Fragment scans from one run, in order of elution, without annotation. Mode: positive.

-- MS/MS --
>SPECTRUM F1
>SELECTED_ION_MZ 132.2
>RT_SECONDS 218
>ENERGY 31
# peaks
	86.1: 100
	113.1: 3
	114.1: 2
	103.1: 1
	104.0: 1

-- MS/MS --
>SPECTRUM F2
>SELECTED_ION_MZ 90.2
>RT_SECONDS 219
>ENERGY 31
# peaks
	72.1: 100
	61.9: 31
	73.1: 7
	57.0: 3
	58.2: 2

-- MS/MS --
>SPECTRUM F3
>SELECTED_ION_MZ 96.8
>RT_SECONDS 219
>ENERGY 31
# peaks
	68.9: 100
	79.0: 61
	55.1: 23
	64.2: 15
	67.3: 14
	70.2: 5
	81.9: 4
	81.1: 3
	97.0: 3

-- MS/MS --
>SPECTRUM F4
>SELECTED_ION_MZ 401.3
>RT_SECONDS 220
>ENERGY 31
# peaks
	392.7: 100
	384.3: 90
	295.5: 4
	251.5: 3
	273.6: 2
	348.8: 1
	133.1: 1

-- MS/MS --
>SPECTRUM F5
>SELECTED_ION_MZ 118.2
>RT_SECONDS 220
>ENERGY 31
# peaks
	72.1: 100
	100.1: 3
	101.1: 2

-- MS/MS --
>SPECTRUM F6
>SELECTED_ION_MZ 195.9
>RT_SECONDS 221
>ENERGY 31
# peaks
	163.9: 100
	178.0: 9
	177.1: 6
	154.0: 4
	151.1: 2
	179.1: 2
	137.1: 2
	138.1: 2
	135.2: 2
	149.1: 2
	133.0: 2
	150.2: 1
	89.0: 1
	134.2: 1

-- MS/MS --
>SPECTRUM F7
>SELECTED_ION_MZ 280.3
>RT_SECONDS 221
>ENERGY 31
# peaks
	234.2: 100
	235.2: 16
	236.2: 7
	207.2: 6
	219.2: 6
	221.3: 2
	263.3: 2
	208.3: 1
	261.3: 1
	205.0: 1
	237.2: 1
	262.3: 1

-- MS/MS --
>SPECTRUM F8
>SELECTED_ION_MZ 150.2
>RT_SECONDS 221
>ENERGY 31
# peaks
	132.1: 100
	131.1: 78
	133.1: 27
	150.1: 25
	123.1: 22
	107.2: 17
	122.1: 15
	130.1: 11
	121.1: 4
	108.2: 1

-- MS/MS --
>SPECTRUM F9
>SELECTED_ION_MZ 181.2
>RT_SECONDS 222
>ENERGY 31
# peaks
	134.1: 100
	133.2: 56
	135.1: 24
	149.0: 8
	132.3: 5
	163.1: 5
	162.0: 3
	161.2: 2
	136.1: 2
	138.2: 2
	164.2: 1

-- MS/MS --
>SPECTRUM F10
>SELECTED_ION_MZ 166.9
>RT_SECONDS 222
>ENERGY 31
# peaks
	120.1: 100
	134.9: 43
	150.1: 41
	149.1: 38
	121.2: 22
	138.1: 12
	139.1: 12
	123.1: 8
	107.1: 8
	148.1: 7
	125.2: 5
	109.2: 3
	124.2: 3
	152.8: 2

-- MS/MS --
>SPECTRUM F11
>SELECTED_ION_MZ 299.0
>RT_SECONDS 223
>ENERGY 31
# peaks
	150.2: 100

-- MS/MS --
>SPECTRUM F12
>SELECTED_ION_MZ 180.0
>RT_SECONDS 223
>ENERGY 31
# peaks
	163.1: 100
	133.1: 36
	161.1: 35
	134.1: 30
	162.3: 11
	132.1: 9
	135.2: 5
	121.2: 5
	119.2: 4
	151.0: 2
	59.1: 2
	152.2: 2
	138.2: 1

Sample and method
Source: Rattus norvegicus
MS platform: Thermo Q Exactive Orbitrap
Study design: Study of cerebral metabolite pools in rat brain after acute cocaine injection and after withdrawal following repeated cocaine, compared with controls.
Method: positive mode, reversed phase C18-PFP
Material: brain tissue
Run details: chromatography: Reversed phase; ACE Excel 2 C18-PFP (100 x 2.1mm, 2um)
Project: Cocaine administration and withdrawal
Repository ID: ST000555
